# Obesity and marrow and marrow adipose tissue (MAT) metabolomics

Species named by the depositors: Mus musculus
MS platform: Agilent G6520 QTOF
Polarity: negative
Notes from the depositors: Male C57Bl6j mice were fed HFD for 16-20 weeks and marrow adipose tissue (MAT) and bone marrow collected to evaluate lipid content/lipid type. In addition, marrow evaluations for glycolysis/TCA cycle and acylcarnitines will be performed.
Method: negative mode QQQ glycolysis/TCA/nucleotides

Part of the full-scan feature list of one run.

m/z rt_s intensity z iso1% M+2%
171.139 901 8.1e2 - - -
331.105 902 1.3e3 - - -
459.312 903 8.0e2 - - -
253.019 904 1.4e3 - - -
209.066 904 1.0e3 - - -
458.233 904 8.0e2 - - -
352.865 904 7.7e2 - - -
673.351 905 1.3e3 - - -
442.869 905 8.3e2 - - -
544.301 906 7.6e2 - - -
418.234 907 9.3e2 - - -
636.358 907 9.0e2 - - -
259.819 908 1.0e3 - - -
477.270 908 8.0e2 - - -
281.250 909 8.2e2 - - -
579.326 909 7.8e2 - - -
390.256 910 8.3e2 - - -
390.132 910 8.2e2 - - -
325.182 910 7.9e2 - - -
276.052 911 1.3e3 - - -
446.237 912 1.3e3 - - -
699.357 912 1.0e3 - - -
544.312 912 7.7e2 - - -
623.325 913 7.8e2 - - -
622.330 914 1.0e3 - - -
348.879 915 1.6e3 - - -
360.144 915 7.5e2 - - -
329.094 916 1.3e3 - - -
432.265 917 8.8e2 - - -
416.269 918 1.1e3 - - -
230.918 918 9.8e2 - - -
390.258 919 8.4e2 - - -
241.219 919 7.8e2 - - -
346.099 921 7.7e2 - - -
248.047 923 1.5e3 - - -
389.125 923 1.3e3 - - -
474.256 923 1.1e3 - - -
637.349 924 1.0e3 - - -
458.225 924 1.0e3 - - -
544.306 924 8.5e2 - - -
504.292 925 1.6e3 - - -
447.274 925 1.5e3 - - -
270.900 925 1.2e3 - - -
299.824 925 1.1e3 - - -
404.999 925 8.2e2 - - -
397.868 925 8.0e2 - - -
516.284 926 1.0e3 - - -
579.333 926 9.5e2 - - -
297.032 926 8.5e2 - - -
459.309 926 8.5e2 - - -
316.066 927 1.3e3 - - -
697.360 927 1.2e3 - - -
460.238 927 9.6e2 - - -
458.234 927 8.6e2 - - -
417.189 927 8.5e2 - - -
367.063 927 8.5e2 - - -
134.867 928 1.6e3 - - -
253.017 928 1.5e3 - - -
446.241 928 1.2e3 - - -
502.271 928 1.2e3 - - -
421.225 928 9.1e2 - - -
477.276 928 7.7e2 - - -
485.265 929 1.1e3 - - -
637.355 929 1.0e3 - - -
380.976 930 8.2e2 - - -
263.059 930 8.1e2 - - -
329.094 932 1.5e3 - - -
375.179 932 9.3e2 - - -
445.241 933 1.1e3 - - -
419.220 933 1.1e3 - - -
532.312 933 1.1e3 1 44 -
491.276 934 1.0e3 - - -
260.923 934 1.0e3 - - -
275.109 934 9.1e2 - - -
403.192 935 7.6e2 - - -
260.920 936 1.1e3 - - -
390.254 938 9.1e2 - - -
335.905 939 1.7e3 - - -
291.099 939 8.8e2 - - -
317.099 939 8.6e2 - - -
233.044 940 1.4e3 - - -
261.060 940 1.4e3 - - -
293.894 940 1.4e3 - - -
511.289 940 8.5e2 - - -
699.366 940 8.0e2 - - -
221.844 941 1.1e3 - - -
419.213 942 1.2e3 - - -
208.074 942 9.5e2 - - -
543.296 942 8.6e2 - - -
661.374 943 1.0e3 - - -
403.197 943 8.6e2 - - -
325.178 943 8.5e2 - - -
500.271 943 7.8e2 - - -
448.271 943 7.7e2 - - -
585.343 944 1.3e3 - - -
276.055 944 1.2e3 - - -
499.282 944 1.1e3 - - -
356.995 944 9.5e2 - - -
519.280 944 9.5e2 - - -
235.924 944 8.8e2 - - -
270.920 945 1.1e3 - - -
474.257 945 1.0e3 - - -
134.891 945 9.5e2 - - -
473.273 947 1.6e3 - - -
348.879 947 1.4e3 - - -
341.038 947 9.6e2 - - -
259.819 948 1.0e3 - - -
180.992 948 8.8e2 - - -
477.268 948 7.9e2 - - -
289.098 949 1.1e3 - - -
177.039 949 8.1e2 - - -
285.098 950 8.5e2 - - -
196.997 951 9.6e2 - - -
447.268 952 1.3e3 - - -
459.291 952 7.8e2 - - -
390.257 953 1.1e3 - - -
317.098 953 9.7e2 - - -
474.252 953 9.4e2 - - -
519.270 953 8.2e2 - - -
475.295 954 1.1e3 - - -
157.124 954 1.0e3 - - -
445.251 954 1.0e3 - - -
288.072 955 1.2e3 - - -
434.299 955 1.2e3 - - -
418.234 955 1.2e3 - - -
261.059 956 1.5e3 - - -
546.308 956 8.3e2 - - -
398.864 956 7.8e2 - - -
622.330 956 7.6e2 - - -
504.287 957 1.4e3 - - -
329.095 957 1.2e3 - - -
543.287 957 7.7e2 - - -
514.294 958 1.2e3 - - -
532.307 958 9.2e2 - - -
637.349 960 1.0e3 - - -
474.844 960 8.0e2 - - -
253.015 961 1.3e3 - - -
516.289 961 1.2e3 - - -
435.286 961 1.1e3 - - -
475.281 961 9.7e2 - - -
352.861 961 8.5e2 - - -
329.025 961 8.1e2 - - -
275.109 962 1.1e3 - - -
532.316 962 9.9e2 - - -
477.277 962 7.7e2 - - -
421.227 963 9.4e2 - - -
511.284 964 9.6e2 - - -
464.275 965 8.2e2 - - -
192.071 965 7.6e2 - - -
365.892 966 1.4e3 - - -
341.035 966 1.4e3 - - -
543.297 966 8.1e2 - - -
458.227 967 9.2e2 - - -
408.283 967 8.4e2 - - -
134.892 967 8.0e2 - - -
390.255 968 1.2e3 - - -
128.036 968 9.9e2 - - -
516.283 968 9.3e2 - - -
347.096 969 1.3e3 - - -
291.092 969 1.2e3 - - -
329.031 969 1.2e3 - - -
518.289 969 1.0e3 - - -
288.068 969 9.5e2 - - -
289.106 969 9.3e2 - - -
419.219 970 1.4e3 - - -
389.124 970 1.3e3 - - -
445.248 970 1.2e3 - - -
209.065 970 1.1e3 - - -
432.267 970 9.6e2 - - -
390.131 970 9.2e2 - - -
219.847 971 1.6e3 - - -
328.961 971 1.1e3 - - -
208.073 971 1.0e3 - - -
288.067 972 1.3e3 - - -
545.292 972 9.1e2 - - -
238.981 974 1.4e3 - - -
416.271 974 1.4e3 - - -
293.893 974 1.4e3 - - -
447.272 974 1.2e3 - - -
130.994 974 1.1e3 - - -
214.917 974 9.9e2 - - -
261.131 974 8.0e2 - - -
196.996 974 7.5e2 - - -
473.274 975 1.5e3 - - -
347.090 975 1.5e3 - - -
485.269 975 1.0e3 - - -
528.295 975 8.7e2 - - -
233.105 975 7.8e2 - - -
331.106 976 1.4e3 - - -
316.064 976 1.3e3 - - -
519.279 976 1.3e3 - - -
460.237 976 1.3e3 - - -
699.365 976 1.1e3 - - -
134.866 976 1.0e3 - - -
367.066 976 9.8e2 - - -
421.223 976 9.2e2 - - -
514.293 976 8.7e2 - - -
223.030 976 8.3e2 - - -
663.351 976 7.9e2 - - -
505.284 977 1.5e3 - - -
380.977 977 9.6e2 - - -
623.326 977 8.3e2 - - -
446.244 978 1.4e3 - - -
259.819 978 1.1e3 - - -
532.310 978 8.7e2 - - -
729.363 979 1.0e3 - - -
458.223 979 1.0e3 - - -
475.297 979 9.8e2 - - -
477.267 979 8.9e2 - - -
543.289 979 7.5e2 - - -
622.333 980 8.2e2 - - -
527.280 981 1.2e3 - - -
505.278 982 1.7e3 - - -
134.893 982 9.2e2 - - -
119.019 983 1.7e3 - - -
248.046 983 1.5e3 - - -
389.125 983 1.3e3 - - -
294.891 983 1.2e3 - - -
177.042 983 1.2e3 - - -
581.365 983 8.7e2 - - -
316.062 984 1.6e3 - - -
418.235 984 1.2e3 - - -
276.051 985 9.8e2 - - -
541.284 985 7.6e2 - - -
516.289 986 1.0e3 - - -
500.265 986 9.2e2 - - -
545.297 986 7.9e2 - - -
289.106 987 1.2e3 - - -
227.203 987 1.1e3 - - -
134.889 987 1.0e3 - - -
275.108 987 1.0e3 - - -
346.098 987 7.9e2 - - -
663.355 988 9.7e2 - - -
230.919 988 8.8e2 - - -
398.867 988 7.7e2 - - -
543.298 988 7.7e2 - - -
435.290 989 9.7e2 - - -
297.032 989 9.6e2 - - -
374.143 989 8.2e2 - - -
431.188 989 7.9e2 - - -
253.012 991 1.4e3 - - -
330.043 991 1.0e3 - - -
432.266 991 8.6e2 - - -
518.290 991 8.4e2 - - -
263.110 991 8.0e2 - - -
474.845 991 9.9e2 - - -
304.066 992 1.2e3 - - -
260.921 992 1.0e3 - - -
356.998 992 1.0e3 - - -
209.068 993 1.1e3 - - -
390.257 994 1.3e3 - - -
208.075 994 1.0e3 - - -
288.074 994 9.9e2 - - -
292.093 994 8.9e2 - - -
367.889 994 8.5e2 - - -
193.056 994 8.1e2 - - -
365.890 995 1.5e3 - - -
225.072 995 1.4e3 - - -
331.108 995 1.3e3 - - -
275.108 995 1.1e3 - - -
475.293 995 1.0e3 - - -
445.244 995 1.0e3 - - -
225.069 996 1.5e3 - - -
499.280 996 1.2e3 - - -
195.035 996 9.5e2 - - -
380.908 996 9.1e2 - - -
673.348 997 1.4e3 - - -
419.215 997 1.2e3 - - -
276.055 997 1.1e3 - - -
317.102 997 1.0e3 - - -
360.146 997 9.1e2 - - -
230.917 997 9.1e2 - - -
241.219 997 8.5e2 - - -
486.257 998 1.7e3 - - -
637.350 998 1.5e3 - - -
326.024 998 1.4e3 - - -
445.236 998 1.1e3 - - -
313.055 998 9.4e2 - - -
485.269 999 1.1e3 - - -
161.046 999 1.1e3 - - -
516.285 999 1.1e3 - - -
605.348 999 9.8e2 - - -
270.901 1000 1.2e3 - - -
459.309 1000 1.1e3 - - -
579.331 1000 1.0e3 - - -
421.229 1000 8.2e2 - - -
331.102 1001 1.7e3 - - -
191.023 1001 1.1e3 - - -
699.354 1001 1.1e3 1 42 -
448.273 1001 8.0e2 - - -
402.999 1002 1.5e3 - - -
253.018 1002 1.3e3 - - -
727.360 1002 1.1e3 - - -
134.893 1002 1.0e3 - - -
219.086 1002 8.6e2 - - -
332.919 1003 1.7e3 - - -
491.272 1003 1.2e3 - - -
205.071 1003 1.2e3 - - -
531.295 1003 1.1e3 - - -
348.880 1003 1.1e3 - - -
219.089 1003 7.7e2 - - -
331.106 1004 1.3e3 - - -
331.922 1004 1.1e3 - - -
203.093 1004 8.4e2 - - -
375.186 1004 8.1e2 - - -
315.042 1005 1.6e3 - - -
416.271 1005 1.3e3 - - -
474.250 1005 1.2e3 - - -
288.069 1005 1.0e3 - - -
471.256 1005 9.5e2 - - -
671.337 1006 1.6e3 - - -
502.264 1006 1.5e3 - - -
209.065 1006 1.3e3 - - -
434.973 1006 7.7e2 - - -
476.305 1007 7.6e2 - - -
347.090 1008 1.5e3 - - -
261.060 1008 1.2e3 - - -
173.079 1008 1.2e3 - - -
435.283 1008 1.0e3 - - -
233.103 1008 8.3e2 - - -
189.077 1008 7.6e2 - - -
161.843 1009 1.1e3 - - -
532.309 1009 1.1e3 - - -
260.919 1009 1.0e3 - - -
459.290 1009 1.0e3 - - -
193.055 1009 7.9e2 - - -
479.265 1009 7.7e2 - - -
531.302 1010 1.6e3 - - -
177.041 1010 1.5e3 - - -
145.052 1010 1.0e3 - - -
449.293 1011 1.7e3 - - -
389.123 1011 1.3e3 - - -
159.846 1011 1.2e3 - - -
458.226 1011 8.7e2 - - -
544.301 1011 8.6e2 - - -
439.878 1011 7.5e2 - - -
331.100 1012 1.2e3 - - -
261.058 1012 1.1e3 - - -
476.315 1012 8.7e2 - - -
477.274 1013 1.1e3 - - -
519.278 1013 8.2e2 - - -
372.137 1013 7.6e2 - - -
475.288 1014 1.1e3 - - -
196.999 1014 8.7e2 - - -
499.287 1016 1.1e3 - - -
134.866 1016 1.0e3 - - -
545.291 1016 8.5e2 - - -
432.271 1017 8.5e2 - - -
332.142 1017 8.2e2 - - -
485.268 1018 1.1e3 - - -
240.006 1019 1.3e3 - - -
334.140 1019 7.6e2 - - -
418.234 1021 1.1e3 - - -
491.269 1022 1.3e3 - - -
281.251 1022 1.0e3 - - -
259.818 1022 8.6e2 - - -
506.289 1022 8.0e2 - - -
617.350 1023 9.1e2 1 57 -
420.227 1023 7.8e2 - - -
195.994 1023 7.7e2 - - -
329.094 1024 1.4e3 - - -
253.015 1025 1.5e3 - - -
502.269 1025 1.2e3 - - -
331.922 1025 1.1e3 - - -
275.102 1025 9.4e2 - - -
519.283 1025 7.7e2 - - -
133.013 1026 9.3e2 - - -
636.360 1026 9.1e2 - - -
214.915 1026 8.0e2 - - -
431.180 1026 7.9e2 - - -
729.366 1027 7.9e2 - - -
168.990 1028 1.3e3 - - -
518.286 1028 7.7e2 - - -
316.065 1029 1.3e3 - - -
329.089 1029 1.3e3 - - -
348.880 1029 1.3e3 - - -
460.241 1029 1.2e3 - - -
545.299 1029 7.8e2 - - -
447.272 1030 1.5e3 - - -
532.309 1030 1.1e3 - - -
435.287 1030 9.5e2 - - -
516.289 1030 9.5e2 - - -
408.284 1030 9.4e2 - - -
475.291 1031 1.1e3 - - -
500.273 1031 7.7e2 - - -
276.934 1032 1.4e3 - - -
517.281 1033 1.7e3 - - -
459.299 1033 9.9e2 - - -
432.266 1033 9.3e2 - - -
617.347 1033 8.7e2 - - -
238.979 1033 7.8e2 - - -
418.238 1034 1.1e3 - - -
329.093 1035 1.4e3 - - -
421.224 1035 8.5e2 - - -
420.234 1035 8.0e2 - - -
519.275 1035 7.8e2 - - -
365.891 1036 1.5e3 - - -
276.051 1036 1.1e3 - - -
445.247 1036 1.1e3 - - -
317.097 1036 1.1e3 - - -
